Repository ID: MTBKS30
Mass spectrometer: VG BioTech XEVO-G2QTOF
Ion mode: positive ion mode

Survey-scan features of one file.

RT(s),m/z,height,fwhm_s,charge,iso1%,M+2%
747,200.995,2.0e2,4,-,-,-
747,273.166,2.0e2,4,-,-,-
749,153.140,4.7e2,7,1,20,-
749,565.146,2.2e2,6,-,-,-
749,413.173,1.9e2,5,-,-,-
749,383.183,1.3e2,6,-,-,-
750,242.286,2.7e2,12,-,-,-
750,560.091,2.2e2,6,-,-,-
750,186.978,1.3e2,8,-,-,-
750,707.132,1.3e2,6,-,-,-
750,538.176,1.3e2,6,-,-,-
750,399.198,1.2e2,16,-,-,-
750,191.953,1.2e2,8,-,-,-
750,171.149,4.4e2,17,-,-,-
750,183.988,4.1e2,17,-,-,-
750,182.191,3.4e2,18,-,-,-
750,569.370,2.3e2,6,-,-,-
750,538.158,2.3e2,6,-,-,-
750,705.133,1.8e2,10,-,-,-
752,351.191,3.1e2,9,-,-,-
752,365.163,1.7e2,16,-,-,-
753,89.506,4.8e2,13,-,-,-
753,235.134,2.0e2,3,-,-,-
753,129.065,1.8e2,16,-,-,-
753,142.099,1.7e2,17,-,-,-
753,229.140,1.5e2,23,-,-,-
753,142.959,1.4e2,10,-,-,-
753,88.076,1.3e2,5,-,-,-
753,200.991,1.3e2,8,-,-,-
754,279.095,2.6e2,15,-,-,-
754,138.992,2.0e2,6,-,-,-
754,367.171,1.4e2,6,-,-,-
754,180.990,2.9e2,7,-,-,-
754,334.048,1.3e2,5,-,-,-
754,116.105,1.2e2,15,-,-,-
755,200.164,2.2e2,9,-,-,-
755,429.244,1.9e2,33,-,-,-
755,331.155,1.7e2,10,-,-,-
756,103.956,1.9e2,14,-,-,-
756,517.296,1.5e2,7,-,-,-
756,607.290,1.5e2,10,-,-,-
756,273.169,1.2e2,12,-,-,-
757,367.189,3.8e2,11,-,-,-
757,225.163,3.2e2,9,-,-,-
757,138.996,1.5e2,15,-,-,-
757,275.130,1.4e2,6,-,-,-
757,191.959,1.3e2,9,-,-,-
758,565.141,2.4e2,6,-,-,-
758,130.163,2.2e2,6,-,-,-
758,202.184,1.9e2,6,-,-,-
758,102.090,1.8e2,8,-,-,-
758,170.985,1.6e2,11,-,-,-
758,111.091,1.5e2,11,-,-,-
758,391.286,1.4e2,6,-,-,-
758,366.182,1.2e2,10,-,-,-
758,143.125,2.4e2,5,-,-,-
758,369.206,1.7e2,8,-,-,-
758,90.505,1.5e2,13,-,-,-
760,240.159,4.3e2,8,-,-,-
760,363.159,1.7e2,7,-,-,-
760,517.287,1.3e2,8,-,-,-
761,363.153,1.9e2,7,-,-,-
761,158.154,1.4e2,7,-,-,-
762,233.079,2.6e2,18,-,-,-
762,525.233,2.2e2,7,-,-,-
762,429.233,2.0e2,9,-,-,-
762,254.148,1.9e2,7,-,-,-
762,381.170,1.7e2,4,-,-,-
762,122.098,1.4e2,8,-,-,-
763,236.962,4.5e2,31,-,-,-
763,275.124,2.5e2,4,-,-,-
763,103.130,2.1e2,10,-,-,-
763,367.184,2.1e2,4,-,-,-
763,136.021,1.8e2,12,-,-,-
763,254.161,1.5e2,3,-,-,-
763,565.154,4.1e2,3,-,-,-
764,124.087,4.0e2,11,-,-,-
764,351.194,3.5e2,11,-,-,-
764,207.159,2.3e2,4,-,-,-
764,275.997,1.2e2,3,-,-,-
766,338.342,1.5e2,3,-,-,-
766,183.977,2.8e2,8,-,-,-
769,114.016,4.7e2,7,-,-,-
769,132.530,4.0e2,6,-,-,-
769,163.037,3.9e2,6,-,-,-
769,109.521,3.1e2,8,-,-,-
769,337.146,2.9e2,6,-,-,-
769,94.044,2.7e2,6,-,-,-
769,132.036,1.6e2,5,-,-,-
769,449.112,1.5e2,7,-,-,-
770,99.512,4.5e2,7,-,-,-
770,158.986,4.2e2,5,-,-,-
770,181.987,2.8e2,9,-,-,-
770,91.009,2.2e2,6,-,-,-
770,153.994,2.1e2,3,-,-,-
770,108.022,2.0e2,5,-,-,-
770,258.912,1.5e2,4,-,-,-
771,154.968,3.8e2,4,-,-,-
771,183.967,3.1e2,2,-,-,-
771,171.993,1.4e2,4,-,-,-
772,140.950,3.4e2,7,-,-,-
772,125.964,2.3e2,8,-,-,-
772,196.997,2.1e2,3,-,-,-
772,130.965,1.8e2,4,-,-,-
773,178.991,4.5e2,4,-,-,-
773,154.964,3.9e2,3,-,-,-
773,137.964,3.1e2,4,-,-,-
773,143.035,2.6e2,6,-,-,-
773,130.491,1.7e2,3,-,-,-
773,128.953,3.9e2,6,-,-,-
773,102.012,2.7e2,3,-,-,-
773,224.988,2.4e2,6,-,-,-
774,176.953,4.6e2,2,-,-,-
774,178.949,1.4e2,4,-,-,-
774,163.041,1.3e2,3,-,-,-
774,172.957,4.4e2,2,-,-,-
774,176.952,3.6e2,3,-,-,-
774,166.985,2.4e2,4,-,-,-
774,108.960,1.8e2,7,-,-,-
774,146.985,1.3e2,1,-,-,-
775,284.909,3.6e2,3,-,-,-
775,341.808,2.3e2,3,-,-,-
775,179.988,1.6e2,3,-,-,-
775,354.825,1.2e2,3,-,-,-
775,160.983,3.4e2,4,-,-,-
775,249.914,3.0e2,4,-,-,-
775,354.844,2.1e2,3,-,-,-
775,243.887,1.3e2,8,-,-,-
776,147.932,2.0e2,8,-,-,-
776,258.889,1.6e2,3,-,-,-
777,127.971,2.5e2,8,-,-,-
777,90.503,2.5e2,4,-,-,-
777,234.955,1.4e2,4,-,-,-
777,143.040,3.5e2,11,-,-,-
777,149.930,2.6e2,10,-,-,-
777,146.980,2.3e2,5,-,-,-
778,149.934,1.2e2,5,-,-,-
778,131.535,3.0e2,2,-,-,-
778,109.021,2.8e2,3,-,-,-
778,91.503,2.4e2,7,-,-,-
778,142.965,1.3e2,3,-,-,-
779,182.964,4.2e2,10,-,-,-
779,223.981,1.6e2,4,-,-,-
779,153.008,1.4e2,6,-,-,-
779,98.512,4.5e2,16,-,-,-
780,239.885,1.5e2,4,-,-,-
781,181.978,3.2e2,15,-,-,-
781,159.966,2.6e2,3,-,-,-
781,234.958,1.5e2,5,-,-,-
781,110.521,4.7e2,9,-,-,-
781,183.987,1.9e2,5,-,-,-
781,146.979,1.8e2,7,-,-,-
781,131.970,1.2e2,6,-,-,-
782,186.982,4.4e2,9,-,-,-
782,180.987,2.4e2,16,-,-,-
782,219.926,1.9e2,2,-,-,-
782,242.893,1.2e2,7,-,-,-
783,137.988,1.8e2,15,-,-,-
783,111.981,1.6e2,8,-,-,-
783,90.005,1.5e2,12,-,-,-
783,169.996,1.4e2,8,-,-,-
785,109.023,3.0e2,6,-,-,-
785,193.926,3.1e2,6,-,-,-
785,111.986,2.4e2,15,-,-,-
785,91.506,1.6e2,6,-,-,-
785,196.995,1.5e2,6,-,-,-
785,242.889,1.2e2,12,-,-,-
786,139.986,2.6e2,10,-,-,-
786,200.994,1.9e2,10,-,-,-
786,210.931,1.8e2,5,-,-,-
786,137.961,1.5e2,12,-,-,-
786,152.993,1.3e2,15,-,-,-
786,141.986,1.2e2,11,-,-,-
787,180.992,2.7e2,8,-,-,-
787,149.989,1.8e2,5,-,-,-
787,147.971,1.7e2,14,-,-,-
787,167.983,1.4e2,2,-,-,-
787,130.009,2.8e2,12,-,-,-
787,178.463,1.2e2,5,-,-,-
788,258.886,2.4e2,10,-,-,-
789,154.966,4.5e2,21,-,-,-
789,193.933,1.8e2,20,-,-,-
789,138.979,1.4e2,7,-,-,-
789,188.958,1.9e2,16,-,-,-
789,140.993,1.4e2,12,-,-,-
790,186.979,2.9e2,8,-,-,-
790,178.987,1.8e2,7,-,-,-
790,125.965,1.6e2,7,-,-,-
790,197.988,1.4e2,6,-,-,-
790,172.979,1.2e2,9,-,-,-
791,156.965,4.8e2,18,-,-,-
791,172.955,2.3e2,8,-,-,-
791,114.971,1.7e2,17,-,-,-
791,183.963,1.5e2,7,-,-,-
791,287.887,1.4e2,5,-,-,-
793,131.967,2.2e2,7,-,-,-
793,223.990,1.6e2,8,-,-,-
793,276.896,1.5e2,6,-,-,-
793,202.958,1.4e2,3,-,-,-
793,138.480,1.2e2,6,-,-,-
